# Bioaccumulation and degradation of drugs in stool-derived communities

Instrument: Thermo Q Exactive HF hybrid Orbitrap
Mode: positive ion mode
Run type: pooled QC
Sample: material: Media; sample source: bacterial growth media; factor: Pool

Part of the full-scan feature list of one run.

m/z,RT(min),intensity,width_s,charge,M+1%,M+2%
426.191,1.54,9.5e5,6,-,-,-
271.167,1.54,9.3e5,9,-,-,-
150.091,1.54,7.7e5,16,-,-,-
257.150,1.54,6.9e5,13,-,-,-
229.122,1.54,6.4e5,5,-,-,-
158.154,1.54,5.8e5,55,-,-,-
120.066,1.54,4.9e5,10,-,-,-
250.129,1.54,4.4e5,7,-,-,-
151.123,1.54,4.2e5,9,-,-,-
558.293,1.54,4.1e5,6,1,31,-
537.536,1.54,3.9e5,39,-,-,-
154.050,1.54,3.9e5,5,-,-,-
191.049,1.55,3.0e6,6,1,8,-
332.200,1.55,1.4e6,5,-,-,-
130.123,1.55,1.1e6,7,-,-,-
61.273,1.55,3.7e5,7,-,-,-
134.097,1.55,5.2e5,6,-,-,-
267.145,1.56,3.1e6,9,1,14,-
181.097,1.56,1.6e6,7,-,-,-
273.124,1.56,6.7e5,6,1,23,-
323.124,1.56,3.7e5,5,-,-,-
79.023,1.57,9.9e5,2,-,-,-
366.185,1.57,8.4e5,4,1,25,-
261.145,1.57,7.9e5,5,-,-,-
202.180,1.57,5.5e5,18,-,-,-
305.152,1.57,4.1e5,3,-,-,-
235.108,1.57,3.8e5,6,-,-,-
154.098,1.57,1.9e6,5,-,-,-
145.076,1.57,1.5e6,5,-,-,-
225.123,1.57,1.2e6,7,1,13,-
144.102,1.57,9.2e5,9,-,-,-
71.086,1.57,6.9e5,9,-,-,-
237.160,1.58,2.1e6,8,1,17,-
121.076,1.58,2.0e6,5,1,11,-
98.097,1.58,1.4e6,6,-,-,-
101.108,1.58,1.3e6,5,-,-,-
267.207,1.58,5.7e5,10,-,-,-
265.118,1.58,4.5e5,11,-,-,-
196.097,1.58,3.9e5,5,-,-,-
253.118,1.58,3.8e5,6,-,-,-
94.065,1.59,4.2e6,3,-,-,-
319.118,1.59,3.2e6,3,1,10,-
228.134,1.59,5.5e5,8,-,-,-
380.150,1.59,1.1e6,4,1,24,-
138.103,1.59,8.1e5,6,-,-,-
417.096,1.59,8.0e5,5,-,-,-
136.089,1.59,5.7e5,2,-,-,-
215.995,1.59,5.4e5,4,-,-,-
185.092,1.59,5.2e5,9,-,-,-
373.245,1.59,5.0e5,7,-,-,-
192.150,1.59,4.7e5,7,-,-,-
248.113,1.60,5.8e5,9,-,-,-
204.087,1.60,4.9e5,8,-,-,-
361.173,1.60,4.5e5,3,-,-,-
310.176,1.60,3.9e5,4,-,-,-
148.097,1.61,3.5e6,8,1,13,-
211.108,1.61,2.9e6,3,1,8,8
136.056,1.61,2.0e6,3,-,-,-
570.313,1.61,1.4e6,5,1,35,-
209.129,1.61,1.2e6,7,1,14,-
136.053,1.61,1.2e6,7,-,-,-
212.128,1.61,1.1e6,9,-,-,-
275.160,1.61,6.2e5,9,-,-,-
345.213,1.61,5.3e5,6,-,-,-
288.192,1.61,4.1e5,5,-,-,-
347.125,1.61,4.1e5,7,-,-,-
81.017,1.61,2.8e6,14,-,-,-
141.102,1.61,2.5e6,5,1,10,-
136.068,1.61,2.4e6,6,-,-,-
463.241,1.61,2.0e6,4,1,21,-
195.149,1.61,1.9e6,8,-,-,-
379.192,1.61,1.7e6,4,-,-,-
257.128,1.61,1.0e6,7,-,-,-
623.340,1.61,9.7e5,6,-,-,-
259.144,1.61,7.9e5,14,-,-,-
376.187,1.61,7.8e5,6,-,-,-
364.223,1.61,7.7e5,4,-,-,-
374.174,1.61,7.7e5,6,-,-,-
360.213,1.61,7.3e5,8,-,-,-
439.255,1.61,6.9e5,7,-,-,-
236.165,1.61,5.2e5,4,-,-,-
379.106,1.61,4.8e5,4,-,-,-
316.149,1.61,4.2e5,12,-,-,-
140.082,1.62,1.9e6,5,-,-,-
197.129,1.62,1.4e6,6,-,-,-
284.161,1.62,1.0e6,5,-,-,-
539.180,1.62,6.9e5,5,-,-,-
202.123,1.62,6.3e5,70,-,-,-
60.783,1.62,5.9e5,5,-,-,-
287.070,1.62,5.0e5,5,-,-,-
60.784,1.62,4.2e5,6,-,-,-
343.059,1.63,1.0e6,6,-,-,-
507.243,1.63,7.5e5,4,-,-,-
117.066,1.63,4.8e5,5,-,-,-
321.148,1.63,4.1e5,5,-,-,-
329.005,1.63,3.9e5,13,-,-,-
338.080,1.63,1.5e6,6,1,16,-
165.102,1.63,1.4e6,7,-,-,-
277.013,1.63,1.2e6,5,-,-,-
188.165,1.63,8.0e5,9,-,-,-
155.118,1.63,7.7e5,6,-,-,-
230.140,1.63,6.2e5,23,-,-,-
84.302,1.63,6.2e5,4,-,-,-
135.618,1.63,6.1e5,3,-,-,-
84.304,1.63,4.3e5,3,-,-,-
222.113,1.64,4.0e6,7,1,15,-
195.113,1.64,2.2e6,4,1,14,-
227.150,1.64,1.3e6,6,-,-,-
428.214,1.64,9.9e5,3,-,-,-
384.085,1.64,7.3e5,5,-,-,-
171.113,1.64,7.1e5,7,-,-,-
136.508,1.64,6.4e5,3,-,-,-
116.107,1.64,6.4e5,10,-,-,-
315.171,1.64,4.9e5,4,-,-,-
432.108,1.64,3.9e5,2,-,-,-
244.118,1.64,3.7e5,17,-,-,-
146.096,1.64,3.7e5,5,-,-,-
538.324,1.64,3.7e5,5,-,-,-
119.035,1.65,1.0e6,8,-,-,-
235.987,1.65,9.6e5,4,-,-,-
352.173,1.65,3.8e5,4,-,-,-
354.135,1.65,3.2e6,3,1,16,-
285.144,1.65,1.2e6,4,-,-,-
340.169,1.65,8.0e5,3,-,-,-
158.093,1.65,6.9e5,4,-,-,-
115.087,1.65,5.7e5,6,-,-,-
103.055,1.65,5.7e5,4,-,-,-
166.072,1.65,3.8e5,4,-,-,-
60.045,1.66,4.5e6,58,-,-,-
74.097,1.66,4.2e6,1,-,-,-
97.076,1.66,3.1e6,6,1,6,-
179.118,1.66,9.5e5,18,-,-,-
281.033,1.66,7.8e5,4,-,-,-
113.108,1.66,7.6e5,8,-,-,-
541.123,1.66,5.9e5,3,-,-,-
457.266,1.66,4.3e5,13,-,-,-
328.916,1.66,4.0e5,13,-,-,-
168.102,1.66,3.9e5,7,-,-,-
186.087,1.67,5.0e6,4,1,9,-
169.061,1.67,2.3e6,4,1,10,-
229.118,1.67,2.2e6,7,1,14,-
379.173,1.67,2.1e6,2,1,17,-
258.135,1.67,1.6e6,2,-,-,-
148.087,1.67,1.3e6,6,-,-,-
217.118,1.67,1.1e6,11,-,-,-
241.062,1.67,8.9e5,2,-,-,-
99.056,1.67,4.9e5,4,-,-,-
202.144,1.67,4.4e5,10,-,-,-
536.308,1.67,4.3e5,7,-,-,-
253.155,1.67,4.2e5,6,-,-,-
301.155,1.67,3.7e5,8,-,-,-
189.114,1.67,4.9e5,5,-,-,-
273.084,1.68,4.7e6,2,1,11,-
159.028,1.68,3.2e6,3,-,-,-
111.056,1.68,3.2e6,13,1,8,-
192.160,1.68,3.0e6,6,1,10,-
155.082,1.68,2.5e6,6,-,-,-
207.106,1.68,1.1e6,6,-,-,-
232.145,1.68,1.1e6,7,-,-,-
295.066,1.68,1.0e6,2,-,-,-
340.023,1.68,7.9e5,3,-,-,-
264.138,1.68,6.3e5,4,-,-,-
301.191,1.68,4.1e5,6,-,-,-
355.118,1.68,4.1e5,2,-,-,-
297.217,1.68,3.9e5,7,-,-,-
381.050,1.68,3.8e5,4,-,-,-
74.097,1.69,5.2e6,2,-,-,-
102.103,1.69,2.8e6,4,-,-,-
83.061,1.69,2.6e6,2,-,-,-
138.043,1.69,2.6e6,3,-,-,-
113.035,1.69,2.2e6,4,-,-,-
128.082,1.69,1.3e6,4,-,-,-
345.002,1.69,1.2e6,4,-,-,-
446.170,1.69,8.3e5,2,-,-,-
267.170,1.69,8.2e5,9,-,-,-
175.002,1.69,6.0e5,3,-,-,-
247.144,1.69,5.3e5,4,-,-,-
216.102,1.69,5.2e5,3,-,-,-
415.198,1.69,4.3e5,6,-,-,-
322.126,1.69,4.1e5,2,-,-,-
77.532,1.69,3.7e5,5,-,-,-
278.114,1.70,3.3e6,4,1,14,-
118.123,1.70,1.6e6,5,-,-,-
236.971,1.70,1.4e6,4,-,-,-
182.104,1.70,1.2e6,3,-,-,-
302.114,1.70,1.2e6,3,-,-,-
245.077,1.70,1.1e6,4,-,-,-
486.177,1.70,8.9e5,2,-,-,-
277.997,1.70,8.2e5,3,-,-,-
170.092,1.70,7.1e5,4,-,-,-
259.079,1.70,5.6e5,3,-,-,-
95.050,1.70,4.3e5,3,-,-,-
435.035,1.70,4.2e5,2,-,-,-
184.133,1.70,4.2e5,3,-,-,-
194.081,1.70,4.2e5,3,-,-,-
210.135,1.70,5.4e5,3,-,-,-
130.159,1.70,5.3e5,6,-,-,-
92.037,1.70,4.7e5,9,-,-,-
152.071,1.70,4.3e5,4,-,-,-
133.061,1.70,4.0e5,2,-,-,-
